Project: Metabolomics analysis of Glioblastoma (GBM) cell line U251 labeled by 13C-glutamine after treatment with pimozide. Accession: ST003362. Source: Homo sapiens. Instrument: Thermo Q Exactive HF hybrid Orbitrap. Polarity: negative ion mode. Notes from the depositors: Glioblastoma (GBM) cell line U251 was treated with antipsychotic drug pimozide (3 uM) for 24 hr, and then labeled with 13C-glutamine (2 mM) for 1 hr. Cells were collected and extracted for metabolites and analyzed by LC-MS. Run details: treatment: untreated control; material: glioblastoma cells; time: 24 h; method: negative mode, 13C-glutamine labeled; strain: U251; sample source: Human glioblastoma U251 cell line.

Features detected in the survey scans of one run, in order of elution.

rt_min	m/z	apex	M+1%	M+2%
6.42	170.833	2.8e5	-	-
6.43	127.870	2.8e5	-	-
6.43	292.901	1.7e5	-	-
6.43	214.924	2.3e5	-	-
6.43	364.081	1.7e5	-	-
6.43	209.834	2.6e5	-	-
6.43	100.934	1.3e6	-	-
6.43	165.836	4.3e5	-	-
6.43	246.937	4.0e5	-	-
6.43	158.046	3.2e5	-	-
6.43	134.047	3.1e5	-	-
6.43	161.045	2.5e5	-	-
6.43	380.971	2.5e5	-	-
6.43	119.073	2.2e5	-	-
6.43	324.914	1.8e5	-	-
6.43	156.943	1.7e5	-	-
6.43	228.010	1.0e6	-	-
6.43	261.966	1.0e6	-	-
6.43	205.840	8.6e5	-	-
6.43	207.837	8.0e5	-	-
6.43	115.921	5.9e5	-	-
6.43	125.873	3.9e5	-	-
6.43	230.007	3.8e5	-	-
6.43	168.991	3.4e5	-	-
6.43	231.931	2.1e5	-	-
6.43	234.801	1.6e5	-	-
6.44	132.900	9.4e5	-	-
6.44	158.952	5.4e5	-	-
6.44	121.029	2.0e5	-	-
6.44	286.951	2.0e5	-	-
6.44	175.025	2.0e5	-	-
6.44	187.061	1.9e5	-	-
6.44	191.083	1.8e5	-	-
6.44	236.916	1.6e5	-	-
6.44	130.957	1.3e6	-	-
6.44	132.954	5.8e5	-	-
6.44	132.923	3.4e5	-	-
6.44	305.963	3.3e5	-	-
6.44	172.831	2.2e5	-	-
6.44	105.019	2.1e5	-	-
6.44	194.029	6.5e5	-	-
6.44	138.890	2.0e5	-	-
6.44	168.836	1.6e5	-	-
6.44	137.892	8.0e5	-	-
6.44	176.950	4.0e5	-	-
6.44	146.046	2.6e5	-	-
6.44	245.103	1.8e5	-	-
6.44	253.049	1.6e5	-	-
6.45	378.974	5.0e5	-	-
6.45	195.905	3.3e5	-	-
6.45	204.033	2.0e5	-	-
6.45	132.030	1.8e5	-	-
6.45	114.056	1.4e6	5	-
6.45	213.927	2.7e5	-	-
6.45	369.132	2.7e5	-	-
6.45	160.949	2.2e5	-	-
6.45	130.051	2.2e5	-	-
6.45	306.959	2.1e5	-	-
6.45	542.246	2.0e5	36	-
6.46	163.840	1.3e6	-	-
6.46	99.926	2.7e5	-	-
6.46	161.842	1.3e6	-	-
6.46	175.044	3.1e5	-	-
6.46	175.953	2.4e5	-	-
6.46	72.993	1.8e5	-	-
6.46	312.908	1.6e5	-	-
6.46	129.019	2.5e5	-	-
6.46	170.046	1.7e5	-	-
6.47	267.016	3.1e5	-	-
6.47	300.997	6.5e5	-	-
6.47	330.919	1.9e5	-	-
6.47	154.947	5.2e5	-	-
6.47	320.932	3.8e5	-	-
6.47	364.889	2.6e5	-	-
6.47	193.073	2.4e5	-	-
6.47	322.929	2.0e5	-	-
6.47	96.969	7.7e5	-	-
6.47	236.929	6.8e5	-	-
6.47	184.985	6.1e5	-	-
6.47	270.897	4.5e5	-	-
6.47	238.926	2.9e5	-	-
6.47	130.996	1.6e5	-	-
6.47	182.989	1.5e6	-	-
6.48	268.901	7.1e5	-	-
6.48	139.985	6.1e5	-	-
6.48	259.130	5.9e5	-	-
6.48	144.067	2.2e5	-	-
6.49	130.889	2.7e5	-	-
6.50	223.019	2.0e5	-	-
6.51	181.072	3.3e5	-	-
6.51	455.097	2.1e5	-	-
6.51	219.045	1.0e6	5	-
6.51	139.051	2.4e5	-	-
6.52	180.859	1.6e5	-	-
6.53	279.866	2.1e5	-	-
6.53	130.996	1.9e5	-	-
6.53	70.946	7.9e5	-	-
6.53	72.943	6.5e5	-	-
6.53	305.045	5.3e5	6	-
6.53	128.999	2.8e5	-	-
6.53	265.850	2.0e5	-	-
6.53	147.030	1.3e6	-	-
6.55	145.014	1.3e6	9	-
6.55	105.038	4.9e5	-	-
6.55	128.892	2.6e5	-	-
6.55	148.024	2.0e5	19	-
6.55	259.004	5.7e5	6	-
6.55	328.115	2.6e5	-	-
6.55	101.024	4.1e5	-	-
6.56	379.077	2.0e5	-	-
6.57	89.970	2.3e5	-	-
6.57	638.413	1.9e5	-	-
6.57	237.835	4.2e5	-	-
6.58	132.946	7.9e5	-	-
6.58	488.551	6.1e5	-	-
6.58	142.975	5.9e5	-	-
6.58	266.796	3.3e5	-	-
6.58	239.832	3.0e5	-	-
6.58	342.725	2.3e5	-	-
6.58	270.790	1.7e5	-	-
6.58	158.939	1.6e5	-	-
6.58	412.621	1.6e6	-	-
6.58	630.424	1.5e6	-	-
6.58	634.419	9.6e5	-	-
6.58	706.355	9.6e5	-	-
6.58	628.427	9.0e5	-	-
6.58	704.357	8.7e5	-	-
6.58	708.352	8.2e5	-	-
6.58	552.496	7.6e5	-	-
6.58	562.483	6.2e5	-	-
6.58	264.756	5.5e5	-	-
6.58	702.360	5.5e5	-	-
6.58	414.618	4.6e5	-	-
6.58	636.415	4.5e5	-	-
6.58	268.793	3.9e5	-	-
6.58	340.686	3.3e5	-	-
6.58	626.430	2.8e5	-	-
6.58	782.284	2.6e5	-	-
6.58	778.289	2.3e5	-	-
6.58	712.346	2.0e5	-	-
6.58	122.926	1.9e5	-	-
6.58	564.480	1.9e5	-	-
6.58	192.863	1.7e5	-	-
6.58	560.486	1.6e6	-	-
6.58	632.422	1.4e6	-	-
6.58	114.894	1.3e6	-	-
6.58	710.349	4.3e5	-	-
6.58	134.943	3.3e5	-	-
6.58	87.973	3.2e5	-	-
6.58	780.288	2.5e5	-	-
6.58	344.723	1.8e5	-	-
6.59	335.050	5.2e5	-	-
6.59	263.097	4.3e5	-	-
6.59	337.047	3.6e5	-	-
6.59	327.932	3.6e5	-	-
6.59	188.826	1.2e6	-	-
6.59	140.976	3.6e5	-	-
6.59	235.838	3.2e5	-	-
6.59	255.996	2.8e5	-	-
6.59	70.946	3.1e5	-	-
6.59	216.043	2.7e5	-	-
6.59	690.381	2.0e5	-	-
6.59	253.999	7.2e5	-	-
6.59	542.513	4.9e5	-	-
6.59	470.579	3.0e5	-	-
6.59	329.928	3.0e5	-	-
6.59	616.447	2.8e5	-	-
6.59	396.647	2.1e5	-	-
6.59	618.446	1.6e5	-	-
6.60	390.655	1.3e6	-	-
6.60	392.652	1.1e6	-	-
6.60	466.585	8.8e5	-	-
6.60	464.588	7.1e5	-	-
6.60	468.582	6.1e5	-	-
6.60	394.649	6.1e5	-	-
6.60	388.658	5.4e5	-	-
6.60	540.516	5.0e5	-	-
6.60	538.519	4.6e5	-	-
6.60	462.590	3.2e5	-	-
6.60	614.450	2.5e5	-	-
6.60	544.511	2.4e5	-	-
6.60	289.069	2.2e5	-	-
6.60	612.454	1.6e5	-	-
6.60	242.790	1.6e6	-	-
6.60	240.793	1.0e6	-	-
6.60	320.717	1.0e6	-	-
6.60	244.787	9.0e5	-	-
6.60	322.714	2.6e5	-	-
6.60	246.784	2.5e5	-	-
6.60	522.546	1.8e5	-	-
6.60	524.544	1.6e5	-	-
6.60	374.681	4.9e5	-	-
6.60	376.678	3.8e5	-	-
6.60	448.614	2.8e5	-	-
6.60	450.611	2.5e5	-	-
6.60	452.608	2.0e5	-	-
6.60	372.685	2.0e5	-	-
6.60	378.676	1.8e5	-	-
6.60	300.749	1.2e6	-	-
6.60	302.746	9.2e5	-	-
